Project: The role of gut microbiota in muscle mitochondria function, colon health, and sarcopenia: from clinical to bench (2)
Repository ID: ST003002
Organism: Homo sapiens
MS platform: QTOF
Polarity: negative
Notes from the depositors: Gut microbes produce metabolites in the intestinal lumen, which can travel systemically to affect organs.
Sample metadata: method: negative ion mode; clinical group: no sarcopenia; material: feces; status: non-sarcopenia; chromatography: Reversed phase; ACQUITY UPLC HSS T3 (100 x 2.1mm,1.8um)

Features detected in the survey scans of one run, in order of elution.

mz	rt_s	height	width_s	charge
786.838	607	2.9e2	4	-
549.287	607	7.2e2	6	-
271.227	609	9.2e2	3	-
439.245	609	5.9e2	10	-
114.990	611	3.4e2	8	-
251.201	611	5.1e2	4	-
980.014	611	3.3e2	4	-
256.845	613	3.9e2	14	-
174.966	614	2.7e2	4	-
217.854	614	2.4e2	4	-
507.312	614	2.6e2	4	-
786.839	617	3.5e2	7	-
174.967	617	3.0e2	8	-
495.275	618	2.7e2	3	-
114.990	618	4.0e2	11	-
217.854	618	3.0e2	6	-
255.790	620	4.8e2	10	-
499.308	622	6.4e2	6	-
453.194	623	6.9e2	3	-
360.237	623	6.0e2	3	-
397.167	623	4.0e2	2	-
768.861	624	5.0e2	138	-
101.925	624	4.8e2	24	-
439.247	624	4.0e2	6	-
60.988	627	5.2e2	150	-
197.962	629	3.7e2	13	-
786.838	630	2.8e2	11	-
114.989	632	3.4e2	4	-
413.289	633	8.9e2	4	-
391.243	633	6.7e2	3	-
138.891	633	4.6e2	11	-
499.308	634	3.9e2	4	-
307.203	634	6.3e2	4	-
334.222	634	5.9e2	4	-
248.901	635	3.7e2	5	-
255.791	636	6.5e2	19	-
156.944	640	3.9e2	12	-
983.989	641	4.4e2	46	-
786.840	643	2.9e2	4	-
599.365	644	4.8e2	11	-
199.804	645	3.0e2	5	-
650.865	646	5.5e2	162	-
217.854	647	2.4e2	6	-
253.216	649	9.0e2	4	-
634.888	650	6.0e2	163	-
365.245	652	4.7e2	2	-
311.168	653	8.7e2	18	-
113.926	653	4.6e2	19	-
255.790	654	4.3e2	8	-
155.865	654	3.6e2	11	-
235.820	656	4.5e2	33	-
199.850	657	5.7e2	63	-
174.967	657	3.6e2	18	-
241.216	657	6.8e2	3	-
469.910	657	2.4e2	5	-
236.816	658	7.4e2	19	-
138.890	661	7.0e2	4	-
178.843	662	4.9e2	5	-
365.246	662	4.3e2	2	-
84.938	662	8.0e2	4	-
86.955	662	4.5e2	3	-
82.954	662	4.4e2	4	-
453.214	663	8.1e2	2	-
529.119	663	7.3e2	3	1
612.893	663	4.1e2	127	-
112.934	663	3.8e2	4	-
97.931	663	8.1e2	6	-
553.139	663	4.9e2	2	-
397.146	663	3.5e2	2	-
340.866	664	6.6e2	4	-
200.858	664	6.1e2	4	-
355.190	664	4.2e2	5	-
415.305	664	3.3e2	6	-
786.838	665	2.9e2	8	-
465.301	667	2.7e2	4	-
174.967	668	3.2e2	8	-
983.989	669	3.7e2	27	-
786.838	669	3.0e2	14	-
469.912	669	2.6e2	6	-
299.258	670	5.2e2	3	-
113.926	671	5.8e2	13	-
162.914	672	9.2e2	10	-
159.919	672	4.8e2	16	-
84.939	672	4.6e2	4	-
210.999	672	3.6e2	3	-
258.864	673	7.6e2	16	-
413.198	673	5.4e2	2	-
391.260	673	1.3e3	3	-
101.925	673	3.3e2	6	-
153.868	674	4.2e2	7	-
155.865	677	2.5e2	3	-
253.794	679	3.5e2	10	-
364.938	682	6.9e2	129	-
153.868	682	5.2e2	11	-
325.183	683	8.9e2	29	-
114.990	683	3.4e2	9	-
339.199	684	4.9e2	14	-
465.302	685	4.4e2	25	-
174.967	685	3.6e2	34	-
279.232	686	3.6e2	2	-
155.865	686	2.6e2	4	-
299.906	687	2.9e2	4	-
514.891	688	1.1e3	213	-
79.958	688	2.8e2	4	-
114.990	689	3.8e2	14	-
146.966	689	3.4e2	9	-
84.939	693	4.5e2	5	-
388.212	693	1.2e3	4	-
299.237	693	1.0e3	4	-
488.136	693	5.1e2	2	-
97.931	693	4.2e2	8	-
357.206	693	3.4e2	2	-
243.916	693	3.2e2	3	-
428.204	693	3.1e2	2	-
216.853	694	9.4e2	2	-
340.866	694	3.9e2	2	-
115.949	694	3.0e2	3	-
138.890	695	3.8e2	4	-
457.326	696	5.3e2	5	-
363.941	697	9.3e2	163	-
983.990	697	3.5e2	5	-
153.867	697	2.9e2	3	-
786.839	697	3.3e2	10	-
955.968	698	3.3e2	3	-
628.872	698	3.4e2	7	-
103.977	699	2.9e2	3	-
443.151	702	5.3e2	4	-
118.927	702	1.0e3	5	-
243.916	702	3.7e2	5	-
115.949	702	3.2e2	3	-
216.853	703	1.1e3	4	-
110.984	703	1.1e3	151	-
379.178	703	8.0e2	3	-
204.970	703	6.6e2	64	-
97.931	703	5.1e2	9	-
340.866	703	5.1e2	5	-
156.944	703	8.4e2	11	-
563.100	703	4.9e2	3	-
84.938	703	4.3e2	6	-
101.925	703	3.4e2	5	-
79.958	704	3.6e2	15	-
159.919	705	4.1e2	6	-
628.871	705	2.7e2	5	-
234.819	706	5.0e2	18	-
369.242	707	4.5e2	10	-
249.963	707	4.3e2	118	-
226.978	709	8.5e2	75	-
529.866	709	6.6e2	137	-
138.890	710	3.1e2	13	-
500.912	711	5.0e2	181	-
97.931	711	3.1e2	3	-
268.953	711	9.1e2	153	-
393.276	711	4.6e2	3	-
190.945	716	2.9e2	12	-
284.931	716	6.9e2	59	-
174.966	716	4.4e2	10	-
520.908	717	1.0e3	138	-
770.861	718	4.4e2	151	-
393.892	718	1.4e3	154	-
114.990	718	4.8e2	10	-
153.868	718	2.6e2	4	-
1036.991	720	6.9e2	185	-
656.882	721	2.7e2	9	-
499.916	723	6.7e2	77	-
786.839	723	3.2e2	14	-
84.939	724	3.7e2	3	-
197.962	724	1.2e3	3	-
201.906	724	1.1e3	2	-
103.977	724	1.1e3	2	-
390.227	724	1.0e3	2	-
485.281	724	7.0e2	3	-
160.938	724	6.8e2	3	-
119.947	724	5.9e2	2	-
366.225	725	1.4e3	2	-
381.172	725	6.3e2	2	-
97.931	725	6.1e2	3	-
79.958	725	4.9e2	5	-
639.554	725	9.4e2	3	-
465.302	725	3.5e2	6	-
101.002	726	1.4e3	3	-
467.276	726	1.1e3	4	-
509.286	726	6.9e2	4	-
337.234	726	6.9e2	2	-
181.072	726	4.8e2	11	-
138.019	726	4.4e2	3	-
415.306	726	4.3e2	3	-
255.232	727	1.2e3	5	-
365.031	727	9.1e2	2	-
269.248	727	5.8e2	8	-
279.232	727	4.4e2	4	-
381.007	728	9.9e2	2	-
538.996	728	6.4e2	2	-
202.987	728	3.7e2	7	-
157.035	729	1.1e3	3	-
346.011	729	1.0e3	2	-
439.236	729	9.1e2	4	1
599.006	729	7.9e2	3	-
674.991	729	1.2e3	2	-
361.988	729	7.0e2	10	-
756.993	729	6.1e2	2	-
352.941	729	4.5e2	7	-
676.987	729	4.3e2	2	-
597.225	729	4.2e2	3	-
774.967	729	3.8e2	2	-
354.938	729	2.9e2	3	-
536.972	730	1.3e3	3	-
174.993	730	9.0e2	8	-
848.957	730	8.3e2	2	-
694.959	730	5.9e2	3	-
772.971	730	1.3e3	3	-
156.982	730	7.8e2	7	-
129.024	730	6.1e2	5	-
554.944	730	6.0e2	4	-
710.937	730	5.6e2	3	-
618.973	730	4.5e2	3	-
792.941	730	4.2e2	3	-
930.959	730	4.1e2	2	-
728.908	730	3.3e2	2	-
708.940	731	1.2e3	3	-
175.962	731	8.3e2	6	-
632.954	731	8.3e2	4	-
377.966	731	7.5e2	10	-
238.969	731	7.3e2	6	-
790.943	731	7.0e2	3	-
568.925	731	5.3e2	3	-
396.957	731	5.2e2	4	-
866.929	731	5.2e2	2	-
634.952	731	5.0e2	4	-
131.972	731	4.8e2	6	-
428.962	731	4.6e2	4	-
650.930	731	4.4e2	4	-
570.921	731	4.3e2	4	-
395.940	731	3.4e2	7	-
492.961	731	3.1e2	2	-
586.899	731	2.9e2	2	-
510.905	731	2.9e2	4	-
270.974	731	9.8e2	13	-
368.923	731	9.8e2	6	-
414.929	731	7.5e2	4	-
386.892	731	6.3e2	4	-
190.985	731	4.6e2	3	-
415.907	731	4.4e2	6	-
652.923	731	3.9e2	3	-
177.957	731	3.9e2	5	-
390.883	731	3.5e2	3	-
474.967	732	9.2e2	6	-
212.927	732	9.0e2	8	-
370.919	732	6.9e2	6	-
388.887	732	4.8e2	5	-
381.958	732	4.7e2	9	-
476.962	732	4.6e2	6	-
239.945	732	4.1e2	6	-
240.968	732	4.1e2	4	-
649.199	732	3.7e2	3	-
334.974	732	6.6e2	8	-
210.931	733	1.4e3	9	-
413.911	733	6.4e2	6	-
316.977	733	4.7e2	9	-
237.950	733	1.2e3	8	-
379.961	733	7.5e2	10	-
370.890	734	5.5e2	6	-
231.978	734	5.1e2	6	-
981.015	734	5.1e2	14	-
101.002	735	3.7e2	8	-
204.000	735	8.4e2	10	-
151.918	735	3.1e2	4	-
107.928	735	2.9e2	3	-
352.917	736	9.6e2	9	-
350.947	736	5.2e2	12	-
190.979	736	4.3e2	7	-
114.949	736	4.2e2	6	-
176.986	736	6.6e2	13	-
129.870	736	5.0e2	9	-
61.989	737	1.0e3	9	-
188.883	737	6.1e2	5	-
103.977	737	6.0e2	6	-
372.885	737	5.0e2	8	-
150.938	737	5.0e2	8	-
254.949	737	9.0e2	9	-
276.930	737	6.2e2	8	-
186.886	737	6.2e2	8	-
213.905	737	5.3e2	7	-
215.901	737	3.9e2	5	-
242.920	737	3.5e2	3	-
232.870	737	3.1e2	6	-
279.233	738	4.4e2	10	-
119.037	738	3.4e2	6	-
143.992	738	2.9e2	4	-
194.956	738	9.5e2	9	-
240.924	738	9.2e2	5	-
274.917	738	7.8e2	10	-
214.896	738	6.5e2	9	-
127.873	738	5.1e2	11	-
212.901	739	6.5e2	8	-
148.968	739	4.5e2	25	-
206.975	739	4.3e2	6	-
159.939	739	3.5e2	6	-
201.957	739	8.3e2	4	-
172.830	739	4.3e2	2	-
160.936	739	3.3e2	3	-
191.858	740	1.0e3	4	-
189.861	740	9.3e2	5	-
170.833	740	4.7e2	4	-
145.865	740	1.0e3	4	-
243.899	740	9.5e2	3	-
216.881	740	8.7e2	3	-
141.936	740	6.2e2	5	-
147.861	740	3.8e2	3	-
177.913	741	1.1e3	3	-
172.882	741	6.3e2	12	-
134.868	741	5.8e2	18	-
179.910	741	5.4e2	2	-
218.876	741	5.2e2	3	-
110.984	741	4.1e2	6	-
168.834	741	3.8e2	4	-
154.869	741	3.7e2	8	-
166.835	742	8.6e2	7	-
157.863	742	4.6e2	13	-
168.913	742	8.6e2	10	-
241.793	742	8.2e2	11	-
92.929	742	6.8e2	3	-
144.869	742	6.1e2	3	-
94.981	742	5.5e2	4	-
170.910	742	5.3e2	6	-
146.867	742	5.3e2	2	-
173.886	742	5.0e2	5	-
253.845	742	4.3e2	8	-
163.839	742	3.4e2	4	-
193.816	743	1.3e3	6	-
171.889	743	1.0e3	3	-
190.852	743	9.7e2	5	-
955.968	743	7.9e2	5	-
196.811	743	5.0e2	9	-
208.825	743	4.7e2	6	-
94.926	743	4.3e2	2	-
200.805	743	3.8e2	5	-
158.847	743	7.6e2	20	-
198.808	743	6.8e2	5	-
256.845	743	3.1e2	6	-
174.840	743	2.9e2	3	-
216.854	744	8.3e2	8	-
243.790	744	4.9e2	11	-
294.853	744	4.0e2	3	-
297.733	744	3.9e2	5	-
97.932	744	8.5e2	15	-
198.907	745	1.2e3	17	-
218.875	745	4.6e2	5	-
277.892	745	3.9e2	3	-
195.933	745	1.2e3	18	-
115.921	745	5.8e2	4	-
257.924	745	3.0e2	3	-
222.952	746	1.3e3	15	-
245.895	746	9.0e2	7	-
161.914	746	3.6e2	5	-
983.989	746	3.4e2	38	-
177.913	747	8.6e2	8	-
141.017	747	5.6e2	13	-
141.937	747	3.8e2	5	-
201.834	747	3.7e2	9	-
201.905	747	3.6e2	14	-
214.896	747	3.1e2	4	-
981.015	748	3.8e2	9	-
179.910	748	3.5e2	4	-
201.025	748	3.2e2	3	-
279.233	748	2.9e2	6	-
259.816	750	7.5e2	11	-
232.873	750	3.1e2	9	-
268.953	750	2.9e2	12	-
297.732	752	3.9e2	4	-
170.911	752	3.0e2	4	-
92.929	753	3.5e2	6	-
118.902	753	2.7e2	3	-
201.889	753	3.4e2	10	-
161.843	753	3.4e2	6	-
182.930	753	2.8e2	5	-
179.841	754	9.0e2	13	-
197.930	754	4.7e2	17	-
146.966	754	1.2e3	15	-
184.885	754	4.2e2	11	-
163.840	754	2.9e2	4	-
187.861	755	3.7e2	5	-
181.839	755	3.6e2	9	-
200.905	755	3.5e2	15	-
249.978	755	3.5e2	7	-
119.947	756	4.9e2	22	-
122.894	756	4.8e2	14	-
177.845	756	1.1e3	12	-
223.848	756	9.0e2	13	-
143.866	757	1.4e3	16	-
125.874	757	9.0e2	10	-
186.883	758	3.1e2	5	-
363.941	758	2.8e2	4	-
127.871	758	5.9e2	11	-
181.937	758	4.3e2	12	-
154.918	759	3.6e2	5	-
257.924	759	4.4e2	25	-
180.831	760	4.6e2	51	-
305.797	761	2.5e2	3	-
226.824	761	3.3e2	3	-
101.925	761	3.1e2	6	-
